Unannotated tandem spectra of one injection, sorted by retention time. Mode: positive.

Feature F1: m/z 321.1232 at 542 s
strong (>30%): 83.0495
medium (5-30%): 81.0360 119.0857 125.0218 137.0961 147.0779 163.0741 191.0715 195.0631 209.0798

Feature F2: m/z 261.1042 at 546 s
strong (>30%): 83.0471 91.0539 105.0687 133.0643 147.0443
medium (5-30%): 93.0695 137.0196 149.0593 175.0435 205.0545

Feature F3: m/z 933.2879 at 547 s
strong (>30%): 207.0676
medium (5-30%): 208.0662 239.1002 327.1102 369.1190 370.1264 502.2134 547.1688 565.1830 589.1907

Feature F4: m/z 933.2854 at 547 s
strong (>30%): 207.0656 369.1232
medium (5-30%): 208.0649 565.1874
weak (<5%): 277.0752 384.1834 547.1888

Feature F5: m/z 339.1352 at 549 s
strong (>30%): 191.0723 209.0805
medium (5-30%): 83.0492 107.0823 111.0445 119.0844 125.0241 145.0642 147.0804 163.0763

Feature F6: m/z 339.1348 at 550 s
strong (>30%): 83.0486 191.0698 209.0809
medium (5-30%): 111.0432 125.0241 135.0816 145.0647 147.0802 163.0760 210.0839

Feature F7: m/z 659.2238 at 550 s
strong (>30%): 331.0798
medium (5-30%): 149.0941 167.1039 209.0824 311.1518 331.1652 332.0867 340.1682 641.2216
weak (<5%): 293.1797

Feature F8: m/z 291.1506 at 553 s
strong (>30%): 81.0704 91.0549 93.0699 105.0712 119.0866 123.0429 133.1027 134.1074 143.0850 145.0988

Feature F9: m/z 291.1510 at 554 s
strong (>30%): 79.0539 81.0698 91.0540 93.0694 105.0717 119.0877 133.1015 134.1076 143.0856 171.0794

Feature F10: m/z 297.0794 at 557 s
strong (>30%): 162.1035
medium (5-30%): 79.0522 83.0505 93.0726 105.0708 107.0434 119.0827 147.0812 163.1077 195.0644

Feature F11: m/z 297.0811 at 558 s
strong (>30%): 162.1040 195.0664
medium (5-30%): 83.0475 91.0518 103.0550 105.0719 107.0836 121.0645 147.0852 163.1079

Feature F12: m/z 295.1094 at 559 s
strong (>30%): 105.0713 121.0658 149.0608 162.1038 195.0647
medium (5-30%): 91.0551 93.0704 131.0494 139.0371 163.1128

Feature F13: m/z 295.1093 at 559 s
strong (>30%): 105.0716 121.0645 149.0589 195.0646
medium (5-30%): 79.0542 93.0707 103.0555 131.0492 133.0658 162.1061

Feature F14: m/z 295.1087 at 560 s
strong (>30%): 105.0693 121.0651 149.0571 195.0665
medium (5-30%): 79.0531 91.0551 93.0697 131.0497 162.1056 196.0709

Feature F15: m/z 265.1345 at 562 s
strong (>30%): 81.0327 83.0484 149.0961
medium (5-30%): 84.0545 105.0703 107.0841 119.0859 121.0608 127.0386 150.0957

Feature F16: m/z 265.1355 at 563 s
strong (>30%): 81.0335 83.0497 149.0943
medium (5-30%): 81.0699 93.0696 107.0880 119.0847 127.0403 145.0666 150.1120

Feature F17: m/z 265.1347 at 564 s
strong (>30%): 81.0329 83.0488 149.0967
medium (5-30%): 81.0678 91.0544 105.0714 107.0879 109.0291 127.0395 150.1024

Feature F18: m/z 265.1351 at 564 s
strong (>30%): 81.0334 83.0483 149.0952
medium (5-30%): 84.0516 91.0510 93.0719 105.0699 107.0858 117.0684 127.0391

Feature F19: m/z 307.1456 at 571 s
strong (>30%): 93.0700
medium (5-30%): 83.0504 91.0552 94.0762 105.0698 121.0652 133.0617 137.0599 145.0646 191.0667

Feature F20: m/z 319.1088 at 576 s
strong (>30%): 162.0675
medium (5-30%): 97.0313 105.0677 109.0572 119.0474 149.0605 163.0695 190.0780 259.0931 317.0556

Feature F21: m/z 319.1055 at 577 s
strong (>30%): 162.0668
medium (5-30%): 83.0487 163.0717 259.0982
weak (<5%): 97.0317 107.0886 134.0954 135.0810 171.1089 317.0735

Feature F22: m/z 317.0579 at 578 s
strong (>30%): 162.0667
medium (5-30%): 69.0044 105.0672 133.0752 163.0706 214.0706 285.0574 302.0422
weak (<5%): 165.0503 259.0894

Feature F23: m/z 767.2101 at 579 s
strong (>30%): 207.0641
medium (5-30%): 163.0406 208.0676
weak (<5%): 175.0419 245.1304 277.0768 433.0891 543.1496 613.1696 767.2117

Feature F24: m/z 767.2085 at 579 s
strong (>30%): 207.0659
medium (5-30%): 163.0385 208.0690
weak (<5%): 164.0393 175.0365 277.0674 543.1664 613.1615

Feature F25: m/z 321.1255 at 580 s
strong (>30%): 83.0485 135.0793 163.0731
medium (5-30%): 105.0700 119.0480 121.0622 131.0499 149.0592 177.0577 187.1112

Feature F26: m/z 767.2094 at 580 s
strong (>30%): 207.0649
medium (5-30%): 163.0374 208.0668 277.0761 613.1564
weak (<5%): 175.0405 191.0714 319.0841

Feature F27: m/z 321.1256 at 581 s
strong (>30%): 83.0495
medium (5-30%): 97.0285 135.0816 143.0825 159.0439 162.0678 163.0737 177.0547 233.1168 261.1088

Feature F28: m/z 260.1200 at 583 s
strong (>30%): 83.0483
medium (5-30%): 77.0371 79.0548 91.0543 105.0704 132.0800 133.0578 159.1180 176.0689 218.1121

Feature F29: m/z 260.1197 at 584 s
strong (>30%): 83.0483
medium (5-30%): 67.0624 79.0516 130.0638 145.0628 158.0902 159.0881 173.1037 176.0961 201.0869

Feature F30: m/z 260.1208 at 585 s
strong (>30%): 83.0487
medium (5-30%): 105.0717 130.0651 132.0864 158.0665 172.1201 173.0902 176.0707 176.1039 185.0577

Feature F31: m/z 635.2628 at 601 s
strong (>30%): 207.0662
medium (5-30%): 175.0401 208.0682 369.1190
weak (<5%): 83.0488 181.0854 211.1337 237.0877 267.2050 305.0751

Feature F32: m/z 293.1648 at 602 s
strong (>30%): 109.0995
medium (5-30%): 67.0536 69.0714 81.0718 95.0839 105.0689 107.0852 110.1051 133.0986 149.0923

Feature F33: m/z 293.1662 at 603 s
strong (>30%): 109.1009
medium (5-30%): 67.0530 69.0694 81.0705 91.0550 93.0692 95.0827 105.0677 107.0858 145.1021

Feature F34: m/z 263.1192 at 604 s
strong (>30%): 83.0490 149.0949
medium (5-30%): 81.0314 84.0544 105.0745 107.0866 121.0637 133.0679 136.0879 156.0915

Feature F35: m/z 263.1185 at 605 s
strong (>30%): 83.0492 149.0951
medium (5-30%): 91.0548 93.0696 105.0727 107.0861 136.0862 150.0981 157.0989 171.1157

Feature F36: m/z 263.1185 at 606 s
strong (>30%): 83.0488 149.0935
medium (5-30%): 79.0542 81.0321 84.0504 91.0535 105.0712 121.0625 133.0650 136.0880

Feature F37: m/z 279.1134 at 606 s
strong (>30%): 83.0485 149.0959
medium (5-30%): 91.0545 107.0829 145.1097 159.1169 177.0509 187.1115 215.1079 233.1088

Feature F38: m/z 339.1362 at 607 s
strong (>30%): 83.0487 149.0962
medium (5-30%): 150.0999 177.0526 243.1030 261.1103 279.1189
weak (<5%): 135.0792 136.0888 215.1111

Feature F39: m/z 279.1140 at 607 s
strong (>30%): 83.0484 149.0962
medium (5-30%): 91.0531 93.0712 105.0708 107.0876 135.0800 150.0998 177.0540 187.1128

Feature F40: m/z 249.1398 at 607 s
strong (>30%): 81.0699 85.0644 91.0551 119.0844
medium (5-30%): 93.0693 95.0473 105.0320 105.0705 117.0695 143.0868

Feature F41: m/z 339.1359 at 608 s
strong (>30%): 83.0490 149.0963
medium (5-30%): 150.0980 177.0561 215.1042 261.1112 279.1217
weak (<5%): 84.0536 121.1009 205.0475

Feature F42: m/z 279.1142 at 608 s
strong (>30%): 83.0484 149.0957
medium (5-30%): 84.0538 105.0684 135.0816 136.0891 150.0989 177.0546 187.1115 215.1082

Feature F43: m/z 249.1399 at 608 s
strong (>30%): 81.0696 85.0651 91.0541 119.0860
medium (5-30%): 79.0527 93.0690 105.0707 143.0835 147.0802 165.0907

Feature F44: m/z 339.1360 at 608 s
strong (>30%): 83.0489 149.0963
medium (5-30%): 150.1006 177.0541 215.1084 233.1172 261.1120 279.1202
weak (<5%): 135.0789 243.1015

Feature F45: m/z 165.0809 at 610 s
strong (>30%): 79.0553 91.0544 119.0857
medium (5-30%): 67.0539 77.0387 81.0704 103.0526 105.0683 117.0690 132.0552

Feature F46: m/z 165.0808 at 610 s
strong (>30%): 79.0527 91.0546 119.0855
medium (5-30%): 67.0546 77.0389 81.0679 103.0551 104.0603 105.0688 117.0687

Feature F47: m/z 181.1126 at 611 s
strong (>30%): 93.0690 95.0848 107.0853 121.1019 135.1171 163.1083
medium (5-30%): 77.0388 79.0525 91.0551 105.0687

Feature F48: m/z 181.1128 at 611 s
strong (>30%): 79.0533 91.0540 93.0691 95.0849 107.0858 121.0991 135.1163
medium (5-30%): 81.0703 105.0694 163.1107

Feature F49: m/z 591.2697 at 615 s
strong (>30%): 181.0842 307.1151 325.1303
medium (5-30%): 93.0697 133.0989 163.0751 207.0648 231.1369 249.1503 326.1316

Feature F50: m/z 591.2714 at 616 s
strong (>30%): 307.1153 325.1284
medium (5-30%): 81.0698 163.0735 181.0858 185.1291 231.1378 249.1509 308.1166 326.1333

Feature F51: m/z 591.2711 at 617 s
strong (>30%): 181.0857 307.1151 325.1287
medium (5-30%): 107.0821 151.1100 163.0770 231.1339 249.1518 308.1171 326.1283

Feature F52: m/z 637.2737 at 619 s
strong (>30%): 207.0654
medium (5-30%): 208.0689 269.1674 369.1174
weak (<5%): 149.0939 195.0983 213.1125 351.1074 369.1881 370.1190

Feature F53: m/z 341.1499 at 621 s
strong (>30%): 83.0491
medium (5-30%): 84.0513 121.0632 149.0954 179.0708 207.0628 263.1288
weak (<5%): 135.0817 187.1100 233.1157

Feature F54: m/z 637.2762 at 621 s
strong (>30%): 207.0651
medium (5-30%): 208.0695 369.1177
weak (<5%): 106.8767 195.0902 209.0618 213.1147 231.1314 269.1762 351.1018

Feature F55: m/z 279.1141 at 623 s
strong (>30%): 83.0488 149.0964
medium (5-30%): 91.0553 107.0845 121.0604 133.0627 150.1024 177.0500 187.1086 233.1242

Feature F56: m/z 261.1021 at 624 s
strong (>30%): 83.0493 95.0855 149.0941
medium (5-30%): 91.0523 105.0705 121.0617 123.0811 143.0855 149.0573 187.1143

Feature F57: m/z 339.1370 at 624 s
strong (>30%): 83.0489 149.0957
medium (5-30%): 150.0969 177.0544 187.1125 215.1060 261.1103 279.1214
weak (<5%): 107.0853 263.1229

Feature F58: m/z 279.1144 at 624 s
strong (>30%): 83.0500 149.0967
medium (5-30%): 77.0377 91.0551 105.0671 107.0838 131.0848 150.0990 156.0893 215.1111

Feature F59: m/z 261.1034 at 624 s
strong (>30%): 83.0494 95.0861 105.0698 123.0802 149.0959
medium (5-30%): 67.0535 91.0553 121.0617 156.0914 169.0993

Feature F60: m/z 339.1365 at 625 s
strong (>30%): 83.0487 149.0953
medium (5-30%): 84.0503 107.0858 150.0988 177.0534 215.1039 261.1125 279.1220
weak (<5%): 187.1111

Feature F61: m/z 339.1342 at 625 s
strong (>30%): 83.0491 149.0960
medium (5-30%): 84.0533 107.0850 150.1004 177.0564 215.1053 261.1111 279.1224
weak (<5%): 136.0866

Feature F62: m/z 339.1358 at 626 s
strong (>30%): 83.0487 149.0954
medium (5-30%): 84.0539 150.0991 177.0542 215.1052 261.1092 279.1223
weak (<5%): 107.0855 164.0808

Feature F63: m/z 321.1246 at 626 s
strong (>30%): 83.0481 261.1123
medium (5-30%): 84.0498 105.0698 149.0602 149.0931 164.0875 165.0905 177.0854 262.1207

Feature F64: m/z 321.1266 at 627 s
strong (>30%): 83.0488
medium (5-30%): 105.0684 121.0671 133.0979 149.0599 149.0941 164.0833 177.0933 261.1123 262.1107

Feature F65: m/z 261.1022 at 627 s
strong (>30%): 83.0480 95.0862
medium (5-30%): 105.0699 119.0883 123.0791 149.0974 151.0779 156.0930 171.1138 187.1113

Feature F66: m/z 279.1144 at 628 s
strong (>30%): 83.0486 149.0959
medium (5-30%): 79.0542 105.0693 133.0620 135.0833 150.0982 177.0502 201.0557 215.1069

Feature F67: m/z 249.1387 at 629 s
strong (>30%): 85.0645 119.0846
medium (5-30%): 83.0487 91.0566 93.0690 105.0685 120.0896 147.0810 149.0925 165.0933

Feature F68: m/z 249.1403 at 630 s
strong (>30%): 85.0648 119.0852 147.0782
medium (5-30%): 67.0530 79.0572 81.0698 83.0485 91.0542 105.0713 165.0888

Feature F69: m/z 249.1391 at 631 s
strong (>30%): 85.0645 91.0533 119.0850
medium (5-30%): 83.0507 93.0697 105.0706 117.0677 120.0899 147.0811 165.0944

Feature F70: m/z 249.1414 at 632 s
strong (>30%): 85.0647 119.0845
medium (5-30%): 79.0528 83.0480 91.0537 93.0681 105.0680 117.0681 147.0789 165.0903

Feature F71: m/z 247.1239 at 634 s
strong (>30%): 83.0482
medium (5-30%): 85.0663 91.0557 119.0828 149.1004
weak (<5%): 81.0682 84.0540 93.0669 105.0696 117.0673

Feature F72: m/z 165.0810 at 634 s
strong (>30%): 77.0374 79.0541 81.0688 91.0541 119.0858
medium (5-30%): 103.0534 104.0605 105.0696 117.0692 147.0813

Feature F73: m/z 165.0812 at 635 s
strong (>30%): 79.0539 81.0691 91.0541 119.0849
medium (5-30%): 77.0378 92.0580 103.0539 104.0620 105.0708 117.0701

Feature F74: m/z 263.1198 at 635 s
strong (>30%): 83.0492 119.0855 147.0796 149.0968 165.0905
medium (5-30%): 79.0568 81.0713 91.0535 93.0687 105.0702

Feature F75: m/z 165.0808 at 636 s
strong (>30%): 79.0537 81.0693 91.0542 119.0851
medium (5-30%): 77.0381 103.0544 104.0610 105.0698 117.0698 147.0814

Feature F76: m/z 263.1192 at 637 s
strong (>30%): 81.0695 83.0487 119.0856 147.0801 149.0947 165.0909
medium (5-30%): 79.0542 91.0546 93.0694 105.0700

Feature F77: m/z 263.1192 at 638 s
strong (>30%): 81.0691 83.0490 119.0856 147.0801 165.0905
medium (5-30%): 79.0533 91.0537 93.0702 105.0687 149.0970

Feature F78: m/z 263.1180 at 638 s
strong (>30%): 81.0698 83.0491 119.0859 147.0789 149.0960 165.0916
medium (5-30%): 79.0558 91.0539 93.0685 105.0702

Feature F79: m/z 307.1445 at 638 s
strong (>30%): 83.0491 149.0956
medium (5-30%): 93.0683 145.0618 147.0754 150.1000 163.0796 191.0654 209.0843 247.1364

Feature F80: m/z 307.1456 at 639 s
strong (>30%): 83.0481 149.0960
medium (5-30%): 93.0680 105.0691 107.0833 150.0972 163.0757 191.0724 209.0792 247.1279

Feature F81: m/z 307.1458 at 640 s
strong (>30%): 83.0491 149.0970
medium (5-30%): 91.0542 93.0707 119.0852 131.0811 135.0821 145.0668 150.0995 247.1338

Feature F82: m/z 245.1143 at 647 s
strong (>30%): 83.0485 149.0963
medium (5-30%): 79.0540 91.0537 93.0699 105.0697 117.0691 119.0857 131.0841 135.0807

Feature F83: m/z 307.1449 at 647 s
strong (>30%): 83.0489 149.0958
medium (5-30%): 84.0526 150.0997 247.1313
weak (<5%): 93.0690 105.0712 107.0845 119.0845 191.0706

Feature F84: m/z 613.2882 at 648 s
strong (>30%): 83.0492 247.1322
medium (5-30%): 149.0961 191.0684 209.0793 229.1213 248.1371 307.1530
weak (<5%): 265.1421 308.1566

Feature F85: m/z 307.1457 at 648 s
strong (>30%): 83.0489 149.0956
medium (5-30%): 145.0642 150.0986 247.1327
weak (<5%): 84.0526 93.0701 107.0844 119.0847 147.0804

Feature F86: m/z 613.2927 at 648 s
strong (>30%): 247.1325
medium (5-30%): 83.0487 149.0961 191.0697 209.0811 229.1216 248.1361 307.1542
weak (<5%): 265.1414 308.1591

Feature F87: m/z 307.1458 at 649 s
strong (>30%): 83.0490 149.0956
medium (5-30%): 145.0648 150.0996 247.1325
weak (<5%): 84.0523 107.0850 119.0847 131.0842 201.1262

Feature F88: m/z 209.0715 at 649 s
strong (>30%): 81.0331 83.0495 91.0534 111.0439 117.0704 125.0225 145.0650
medium (5-30%): 79.0544 93.0703 97.0265

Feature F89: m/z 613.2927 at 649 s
strong (>30%): 247.1320
medium (5-30%): 83.0485 149.0956 191.0693 209.0802 248.1359 307.1538
weak (<5%): 229.1211 265.1425 308.1554

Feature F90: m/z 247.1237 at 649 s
strong (>30%): 83.0487 149.0956
medium (5-30%): 79.0540 91.0550 93.0699 105.0702 107.0850 117.0690 119.0852 150.1003

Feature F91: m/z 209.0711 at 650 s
strong (>30%): 79.0532 81.0330 83.0487 91.0545 111.0439 117.0683 125.0218
medium (5-30%): 97.0288 115.0546 145.0667

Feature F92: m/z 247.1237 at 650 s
strong (>30%): 83.0488 149.0960
medium (5-30%): 79.0538 91.0545 93.0701 105.0699 107.0851 117.0700 131.0850 150.1003

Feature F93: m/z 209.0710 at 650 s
strong (>30%): 81.0330 83.0492 91.0539 111.0429 117.0700 145.0659
medium (5-30%): 97.0283 107.0871 115.0523 125.0246

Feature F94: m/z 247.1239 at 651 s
strong (>30%): 83.0488 149.0953
medium (5-30%): 79.0536 91.0544 93.0697 105.0695 107.0848 117.0694 131.0852 150.1002

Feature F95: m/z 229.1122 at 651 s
strong (>30%): 83.0485
medium (5-30%): 105.0682 117.0702 131.0858 141.0715 143.0871 145.0615 155.0826 168.0952 183.1179

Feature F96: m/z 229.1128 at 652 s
strong (>30%): 83.0493
medium (5-30%): 91.0529 105.0698 117.0665 131.0822 143.0824 155.1016 168.0906 169.1054 183.1197

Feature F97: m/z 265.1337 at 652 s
strong (>30%): 81.0335 83.0483
medium (5-30%): 84.0531 91.0541 119.0816 127.0382 135.0780 143.0838 149.0948 163.1119

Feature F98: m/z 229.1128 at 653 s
strong (>30%): 83.0487
medium (5-30%): 79.0515 105.0698 143.0839 145.0658 153.0676 155.0834 168.0936 169.0995 183.1181

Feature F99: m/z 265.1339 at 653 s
strong (>30%): 81.0334 83.0488
medium (5-30%): 91.0562 105.0694 121.0595 127.0383 135.0783 145.1025 149.0959 201.1264

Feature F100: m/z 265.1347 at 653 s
strong (>30%): 81.0330 83.0486 149.0973
medium (5-30%): 79.0530 84.0517 91.0554 93.0690 127.0399 163.0731 201.1247

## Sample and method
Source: Eremophila campanulata
Acquired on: micrOTOF-Q II
Sample: material: leaf extract; phylogenetic clade: h10; setting: eremean
Title: Plant tribe Myoporeae: 291 species and subspecies
MassIVE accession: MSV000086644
